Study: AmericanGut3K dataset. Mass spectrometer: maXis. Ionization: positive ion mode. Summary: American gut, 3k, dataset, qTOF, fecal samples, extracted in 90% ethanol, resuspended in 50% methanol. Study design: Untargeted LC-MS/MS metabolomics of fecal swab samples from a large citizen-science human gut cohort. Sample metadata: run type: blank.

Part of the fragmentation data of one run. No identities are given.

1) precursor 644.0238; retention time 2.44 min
very strong (60-100%): m/z 641.0030
strong (25-60%): m/z 602.0276
medium (5-25%): m/z 89.0616 / 583.0180 / 494.2568 / 596.8355 / 641.5124 / 634.7576 / 288.9281 / 299.0659 / 514.8236 / 383.0129 / 489.1741 / 254.9450 / 563.0295 / 641.9995 / 318.0370 / 436.9664 / 438.9747 / 178.0968 / 556.8582 / 582.0104

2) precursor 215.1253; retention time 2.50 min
very strong (60-100%): m/z 215.1259
medium (5-25%): m/z 127.0807 / 85.0663 / 190.9657 / 199.0429 / 149.9459 / 198.1134
weak (0-5%): m/z 186.0263 / 77.0056 / 146.0073

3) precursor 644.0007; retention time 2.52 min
very strong (60-100%): m/z 602.0209 / 336.9541 / 319.2150 / 490.8369
strong (25-60%): m/z 337.9515 / 640.9901 / 381.9283 / 166.0596 / 541.0048 / 600.9432 / 611.4310 / 170.1075 / 601.6553 / 637.9465 / 523.4771 / 576.9732 / 338.8333 / 420.8111 / 445.0160 / 285.1656 / 624.9553 / 551.6785

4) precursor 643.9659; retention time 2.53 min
very strong (60-100%): m/z 641.0137 / 602.0297
strong (25-60%): m/z 297.9932 / 158.0919 / 253.0739 / 617.3729 / 637.0991 / 245.9487 / 370.7525 / 386.9897 / 558.8977 / 426.9086 / 399.8413 / 490.8900 / 540.9543 / 248.9156 / 306.9673 / 373.9527 / 513.1002 / 528.7926 / 173.0787 / 408.8424

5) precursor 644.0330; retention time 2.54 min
very strong (60-100%): m/z 602.0240 / 517.9978 / 641.0135
strong (25-60%): m/z 609.7515 / 239.0729 / 335.1968 / 491.0007 / 615.3945 / 521.8807 / 540.2239 / 515.9112 / 479.9937 / 473.0016 / 387.6748 / 242.8844 / 637.1154 / 236.0631 / 308.9197 / 453.7759 / 352.8316 / 459.9821 / 560.1346

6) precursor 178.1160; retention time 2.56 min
very strong (60-100%): m/z 119.0491
strong (25-60%): m/z 153.9590 / 176.0735 / 128.9527
medium (5-25%): m/z 166.9491 / 160.0877 / 118.9221 / 155.9735

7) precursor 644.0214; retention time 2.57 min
very strong (60-100%): m/z 641.0110 / 641.4998
strong (25-60%): m/z 602.0846 / 415.1581 / 378.8624
medium (5-25%): m/z 637.8971 / 452.9368 / 614.5636 / 441.0527 / 602.0191 / 189.9461 / 497.9933 / 233.0984 / 432.8519 / 568.7171 / 642.1765 / 530.8071 / 568.9524 / 492.7363 / 520.0098 / 549.1364 / 340.9634

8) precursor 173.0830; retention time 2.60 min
very strong (60-100%): m/z 150.0112 / 131.9259
strong (25-60%): m/z 97.0680 / 150.9416 / 147.1160 / 167.0212 / 159.0095 / 167.9543

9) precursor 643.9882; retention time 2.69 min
very strong (60-100%): m/z 602.0283 / 641.0049
strong (25-60%): m/z 554.0598 / 397.4599 / 497.0484 / 473.7242 / 319.9677 / 261.0915 / 287.0193 / 292.0109 / 517.9537 / 518.0186 / 413.9670 / 641.4919 / 170.9734 / 422.8743 / 547.2178 / 232.9756 / 307.9590 / 442.1974 / 417.1444 / 434.1421

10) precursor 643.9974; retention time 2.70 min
very strong (60-100%): m/z 602.0266 / 641.0034
strong (25-60%): m/z 641.5372 / 229.2086 / 538.0037 / 623.6929 / 373.9712 / 570.9620 / 288.9055 / 557.5166 / 270.0844 / 337.9042 / 477.9751 / 624.8411 / 312.8488 / 517.9975 / 642.3785
medium (5-25%): m/z 431.9533 / 562.0089 / 573.1977 / 602.6703 / 620.0787

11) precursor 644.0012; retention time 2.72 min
very strong (60-100%): m/z 644.0087
medium (5-25%): m/z 641.0040 / 641.5089 / 602.0270
weak (0-5%): m/z 337.7895 / 575.4510 / 509.3692 / 470.3073 / 490.1825 / 560.7662 / 641.6230 / 391.3088 / 333.0391 / 617.1927 / 414.9575 / 441.1920 / 365.1111 / 168.0195 / 346.9744 / 641.9987 / 282.8666 / 291.9402

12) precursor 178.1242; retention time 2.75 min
very strong (60-100%): m/z 178.1211
medium (5-25%): m/z 119.0504 / 175.1122 / 153.9608 / 104.0090 / 165.9924 / 155.9648 / 97.9900 / 150.0094
weak (0-5%): m/z 167.0218 / 172.9514

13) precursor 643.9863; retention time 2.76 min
very strong (60-100%): m/z 602.0236 / 517.9631 / 642.0050 / 388.1046 / 214.9178
strong (25-60%): m/z 382.9276 / 344.1543 / 602.3321 / 136.0742 / 410.4691 / 413.2595 / 546.1194 / 628.1219 / 284.1172 / 388.1429 / 393.3451 / 530.8089 / 602.9585 / 642.1941 / 178.1008 / 430.9652 / 455.9911

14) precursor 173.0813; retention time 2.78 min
very strong (60-100%): m/z 173.0778
medium (5-25%): m/z 150.0139 / 148.9754 / 160.9995 / 152.0215 / 151.9421 / 104.0153 / 149.9338 / 119.9487 / 153.9647 / 106.0248
weak (0-5%): m/z 157.0849 / 154.0457

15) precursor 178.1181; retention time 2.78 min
very strong (60-100%): m/z 178.1216
medium (5-25%): m/z 119.0492 / 137.9726 / 154.9406 / 158.9571 / 153.9559

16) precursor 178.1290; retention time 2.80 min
very strong (60-100%): m/z 119.0482
medium (5-25%): m/z 114.9701 / 96.9372 / 114.0260 / 120.0502 / 173.0069 / 159.0125 / 102.9519

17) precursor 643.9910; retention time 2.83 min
very strong (60-100%): m/z 602.0206 / 640.9974 / 562.0145
strong (25-60%): m/z 288.9340 / 487.0100 / 196.9831 / 405.0973 / 367.2467 / 583.8945 / 393.9644 / 472.9341 / 412.9582 / 415.9742 / 476.9854 / 566.4590 / 408.3236 / 518.0082 / 227.9918 / 81.0399 / 597.9260 / 186.9761 / 270.9240

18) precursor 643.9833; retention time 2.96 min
very strong (60-100%): m/z 602.0186 / 455.0310 / 641.0379 / 439.2336 / 292.9542 / 483.7415
strong (25-60%): m/z 414.8493 / 485.7756 / 520.0116 / 620.7598 / 267.9369 / 311.9584 / 435.8613 / 435.9813 / 486.8446 / 496.9232 / 565.7238 / 603.0263 / 640.9791 / 282.0712 / 254.9277 / 450.9984

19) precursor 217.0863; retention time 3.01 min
very strong (60-100%): m/z 184.9602
strong (25-60%): m/z 84.9646 / 172.1108 / 194.9750 / 192.9633 / 213.9715 / 160.9591 / 197.9807 / 115.0529 / 187.9268 / 95.0856

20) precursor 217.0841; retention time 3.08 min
very strong (60-100%): m/z 181.1173 / 152.9823 / 86.0947 / 143.0084 / 155.0568 / 210.9559
strong (25-60%): m/z 165.0094 / 175.0413 / 186.0000 / 151.9397 / 153.0861 / 172.9526 / 207.0262 / 165.8043

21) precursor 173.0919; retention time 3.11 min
very strong (60-100%): m/z 150.0153
strong (25-60%): m/z 102.9703

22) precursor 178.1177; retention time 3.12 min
very strong (60-100%): m/z 131.9829 / 142.9678 / 146.9618 / 95.0138 / 76.9999 / 91.0560 / 159.1184 / 161.1339 / 117.0708 / 143.0845
strong (25-60%): m/z 143.9833

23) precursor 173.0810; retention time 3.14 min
very strong (60-100%): m/z 173.0788
medium (5-25%): m/z 150.0172 / 132.0054 / 150.9432 / 170.9580 / 135.9499 / 125.9641
weak (0-5%): m/z 148.0191

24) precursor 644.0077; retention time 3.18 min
very strong (60-100%): m/z 644.0093
medium (5-25%): m/z 640.9846 / 625.9316 / 594.0090 / 574.9981 / 307.9561 / 340.8579 / 485.9822 / 115.9623 / 309.2209 / 366.8998 / 418.8104 / 602.8212 / 186.9624 / 355.8133 / 243.9469 / 363.0251 / 602.0269 / 641.9962 / 181.1333 / 460.4919 / 625.0849

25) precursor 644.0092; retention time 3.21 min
very strong (60-100%): m/z 644.0072
medium (5-25%): m/z 641.0035 / 602.0319
weak (0-5%): m/z 611.1262 / 250.0823 / 583.2867 / 527.9810 / 327.0706 / 548.9888 / 331.9575 / 420.8366 / 376.8524 / 500.9904 / 538.7617 / 547.2875 / 562.0148 / 332.9682 / 502.7490 / 601.9413 / 287.9409 / 411.7719 / 514.8085

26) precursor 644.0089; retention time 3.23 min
very strong (60-100%): m/z 644.0051
medium (5-25%): m/z 610.2588 / 296.9409 / 223.0222 / 498.0023 / 641.3556 / 513.0024 / 641.7705 / 364.8171 / 622.0258 / 626.8096 / 531.9876 / 570.9276 / 312.9582 / 461.9718 / 472.8909 / 156.9507 / 412.8227 / 355.9513 / 412.9582 / 334.8694 / 388.9846

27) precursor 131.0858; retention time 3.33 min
very strong (60-100%): m/z 131.0853
strong (25-60%): m/z 86.0965
medium (5-25%): m/z 116.0609 / 115.0558 / 91.0513
weak (0-5%): m/z 78.9917

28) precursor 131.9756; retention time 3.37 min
very strong (60-100%): m/z 86.0954
strong (25-60%): m/z 90.9047 / 131.9735 / 116.0650
medium (5-25%): m/z 130.0742 / 122.0185

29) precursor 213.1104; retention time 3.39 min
very strong (60-100%): m/z 213.1092
medium (5-25%): m/z 89.0628 / 149.9398 / 170.0048 / 172.9784 / 167.0586 / 179.9119 / 195.0876
weak (0-5%): m/z 195.1221 / 131.9304

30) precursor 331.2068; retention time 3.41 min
very strong (60-100%): m/z 331.2069
medium (5-25%): m/z 329.1990 / 317.9680 / 184.9863 / 234.9711 / 329.1551 / 234.0644 / 311.2296 / 285.0354 / 240.0689 / 246.0242 / 329.2904 / 321.8267 / 118.0836 / 233.0414 / 289.0299
